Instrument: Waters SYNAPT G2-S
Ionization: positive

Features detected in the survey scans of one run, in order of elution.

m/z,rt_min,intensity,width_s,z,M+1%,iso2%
138.988,13.93,9.3e2,36,-,-,-
192.930,13.93,7.3e2,55,-,-,-
218.867,13.93,6.9e2,36,-,-,-
168.918,13.93,5.7e2,44,-,-,-
127.974,13.93,4.7e2,39,-,-,-
217.893,13.93,4.2e2,35,-,-,-
260.860,13.93,4.0e2,31,-,-,-
189.946,13.93,3.3e2,55,-,-,-
278.342,13.93,3.0e2,24,-,-,-
155.957,13.93,2.9e2,47,-,-,-
256.889,13.93,2.8e2,28,-,-,-
210.407,13.93,2.7e2,31,-,-,-
220.925,13.93,2.4e2,43,-,-,-
116.927,13.93,2.0e2,39,-,-,-
276.884,13.99,9.9e2,51,-,-,-
392.814,13.99,8.2e2,39,-,-,-
263.869,13.99,6.1e2,24,-,-,-
114.962,13.99,4.3e2,23,-,-,-
124.976,13.99,4.0e2,64,-,-,-
204.950,13.99,3.0e2,28,-,-,-
210.926,13.99,2.9e2,36,-,-,-
309.082,13.99,2.8e2,28,-,-,-
255.943,13.99,2.7e2,35,-,-,-
129.984,13.99,2.5e2,28,-,-,-
425.832,13.99,2.3e2,23,-,-,-
157.898,13.99,1.8e2,23,-,-,-
145.978,13.99,1.8e2,28,-,-,-
461.741,13.99,1.7e2,28,-,-,-
170.982,13.99,1.7e2,28,-,-,-
186.957,13.99,1.6e2,31,-,-,-
267.370,13.99,1.5e2,36,-,-,-
275.888,14.06,1.1e3,44,-,-,-
173.983,14.06,7.1e2,39,-,-,-
219.931,14.06,6.1e2,39,-,-,-
445.803,14.06,5.5e2,36,-,-,-
234.943,14.06,4.5e2,55,-,-,-
308.859,14.06,4.4e2,28,-,-,-
238.939,14.06,4.4e2,23,-,-,-
187.404,14.06,2.9e2,44,-,-,-
135.946,14.06,2.8e2,49,-,-,-
231.894,14.06,2.5e2,20,-,-,-
274.889,14.06,2.4e2,21,-,-,-
107.950,14.06,1.6e2,36,-,-,-
131.963,14.12,9.1e2,28,-,-,-
250.954,14.12,6.3e2,55,-,-,-
210.938,14.12,5.4e2,47,-,-,-
409.760,14.12,3.1e2,40,-,-,-
199.941,14.12,2.8e2,55,-,-,-
207.943,14.12,2.7e2,52,-,-,-
128.952,14.12,2.6e2,31,-,-,-
153.931,14.12,2.5e2,44,-,-,-
326.869,14.12,2.1e2,31,-,-,-
348.886,14.20,5.2e2,59,-,-,-
177.968,14.20,4.2e2,60,-,-,-
291.866,14.20,3.4e2,23,-,-,-
280.864,14.20,2.1e2,36,-,-,-
300.821,14.20,1.9e2,39,-,-,-
221.163,14.20,1.6e2,39,-,-,-
168.923,14.26,4.7e2,40,-,-,-
228.884,14.26,3.5e2,44,-,-,-
270.891,14.26,3.2e2,40,-,-,-
288.922,14.26,3.1e2,20,-,-,-
328.839,14.26,1.9e2,44,-,-,-
195.947,14.26,1.7e2,32,-,-,-
341.029,14.26,1.6e2,24,-,-,-
150.915,14.31,8.6e2,47,-,-,-
156.994,14.31,2.7e2,36,-,-,-
379.823,14.31,2.0e2,24,-,-,-
185.892,14.31,1.9e2,23,-,-,-
323.833,14.39,3.0e2,39,-,-,-
166.958,14.45,3.4e2,28,-,-,-
217.896,14.45,2.4e2,47,-,-,-
325.832,14.45,1.7e2,16,-,-,-
446.802,14.45,1.6e2,31,-,-,-
193.949,14.53,4.2e2,34,-,-,-
220.112,14.53,2.2e2,44,-,-,-
263.904,14.58,4.5e2,59,-,-,-
296.905,14.58,4.1e2,55,-,-,-
194.939,14.58,3.0e2,36,-,-,-
291.860,14.58,2.8e2,24,-,-,-
285.885,14.66,4.0e2,15,-,-,-
